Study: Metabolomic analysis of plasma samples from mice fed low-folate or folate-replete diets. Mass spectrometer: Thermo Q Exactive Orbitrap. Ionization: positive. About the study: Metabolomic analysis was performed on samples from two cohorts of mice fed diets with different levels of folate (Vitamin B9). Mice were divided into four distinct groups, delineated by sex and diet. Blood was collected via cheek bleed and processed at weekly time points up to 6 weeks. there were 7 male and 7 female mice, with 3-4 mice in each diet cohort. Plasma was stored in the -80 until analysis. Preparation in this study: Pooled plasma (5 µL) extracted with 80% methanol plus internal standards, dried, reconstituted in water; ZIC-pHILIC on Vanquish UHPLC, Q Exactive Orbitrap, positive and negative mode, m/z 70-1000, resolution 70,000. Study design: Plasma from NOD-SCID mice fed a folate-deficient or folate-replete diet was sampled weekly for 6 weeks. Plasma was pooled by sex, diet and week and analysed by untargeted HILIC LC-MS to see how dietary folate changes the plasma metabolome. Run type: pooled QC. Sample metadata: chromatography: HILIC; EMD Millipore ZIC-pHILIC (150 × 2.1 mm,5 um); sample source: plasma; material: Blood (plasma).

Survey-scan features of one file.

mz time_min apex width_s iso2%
171.077 6.69 1.8e5 22 -
804.550 6.69 1.3e5 18 -
245.161 6.69 1.3e5 15 -
251.000 6.69 1.2e5 19 -
380.173 6.69 1.0e5 6 -
213.160 6.69 8.3e4 11 -
196.072 6.71 6.6e5 15 -
211.069 6.71 6.2e5 14 -
497.134 6.71 4.6e5 25 -
519.116 6.71 4.3e5 22 -
129.066 6.71 2.1e5 31 -
182.067 6.71 1.8e5 13 -
420.332 6.71 1.1e5 13 -
266.075 6.73 8.0e5 15 -
212.110 6.73 2.6e5 17 -
143.082 6.73 1.8e5 22 -
359.145 6.73 1.2e5 11 -
327.116 6.73 9.8e4 12 -
877.769 6.75 3.5e5 15 -
318.191 6.75 1.3e5 19 -
87.511 6.75 1.3e5 15 -
136.062 6.75 1.0e5 26 -
150.113 6.77 9.7e5 14 -
119.016 6.77 7.8e5 14 -
244.079 6.77 5.6e5 22 -
878.604 6.77 2.6e5 16 -
161.092 6.77 2.1e5 16 -
190.107 6.77 2.0e5 44 -
176.092 6.77 1.8e5 27 -
904.590 6.77 1.5e5 16 -
170.970 6.77 1.3e5 11 -
350.101 6.77 1.3e5 13 -
226.180 6.77 1.2e5 27 -
421.200 6.77 9.7e4 14 -
84.620 6.77 8.5e4 22 -
171.149 6.79 1.0e6 430 -
112.087 6.79 8.3e5 324 -
212.106 6.79 7.0e5 48 -
322.187 6.79 7.0e5 22 -
229.155 6.79 3.4e5 25 -
212.012 6.79 3.3e5 26 -
228.134 6.79 3.1e5 21 -
927.685 6.79 3.1e5 11 -
227.064 6.79 1.9e5 12 -
877.601 6.79 1.9e5 12 -
154.086 6.79 1.6e5 28 -
157.084 6.79 1.5e5 27 -
874.128 6.79 1.5e5 11 -
135.106 6.79 1.5e5 13 -
136.043 6.79 1.4e5 12 -
224.113 6.79 1.4e5 18 -
615.184 6.79 1.3e5 8 -
434.334 6.79 1.2e5 50 -
173.137 6.79 1.0e5 27 -
204.134 6.81 1.1e6 18 -
286.076 6.81 6.9e5 14 -
193.095 6.81 2.0e5 66 -
142.086 6.81 1.9e5 79 -
290.035 6.81 1.8e5 13 -
84.508 6.81 1.6e5 9 -
166.107 6.81 1.3e5 12 -
134.060 6.81 1.3e5 14 -
456.184 6.81 1.3e5 16 -
180.102 6.81 1.3e5 27 -
97.040 6.81 1.1e5 6 -
366.210 6.81 1.1e5 11 -
109.076 6.81 9.0e4 14 -
877.937 6.83 8.0e5 6 -
354.156 6.83 4.7e5 8 -
194.118 6.83 4.4e5 126 -
139.043 6.83 3.5e5 15 -
769.408 6.83 2.3e5 34 -
315.166 6.83 2.2e5 14 -
285.079 6.83 2.1e5 14 -
752.947 6.83 1.9e5 21 -
968.586 6.83 1.9e5 7 -
359.112 6.83 1.8e5 7 -
256.129 6.83 1.8e5 14 -
152.082 6.83 1.7e5 14 -
369.008 6.83 1.5e5 15 -
99.055 6.83 1.3e5 31 -
752.660 6.83 1.3e5 7 -
394.189 6.83 1.1e5 6 -
384.149 6.83 1.1e5 9 -
210.899 6.83 8.2e4 9 -
139.045 6.85 8.8e5 7 -
139.056 6.85 8.0e5 14 -
291.031 6.85 6.4e5 14 -
86.060 6.85 4.4e5 37 -
198.087 6.85 4.3e5 18 -
113.107 6.85 4.2e5 16 -
139.008 6.85 4.0e5 7 -
134.081 6.85 3.4e5 15 -
241.998 6.85 3.3e5 14 -
369.351 6.85 3.1e5 87 -
754.218 6.85 3.0e5 14 -
180.077 6.85 1.8e5 14 -
74.096 6.85 1.8e5 49 -
139.059 6.85 1.5e5 11 -
162.113 6.85 1.3e5 27 -
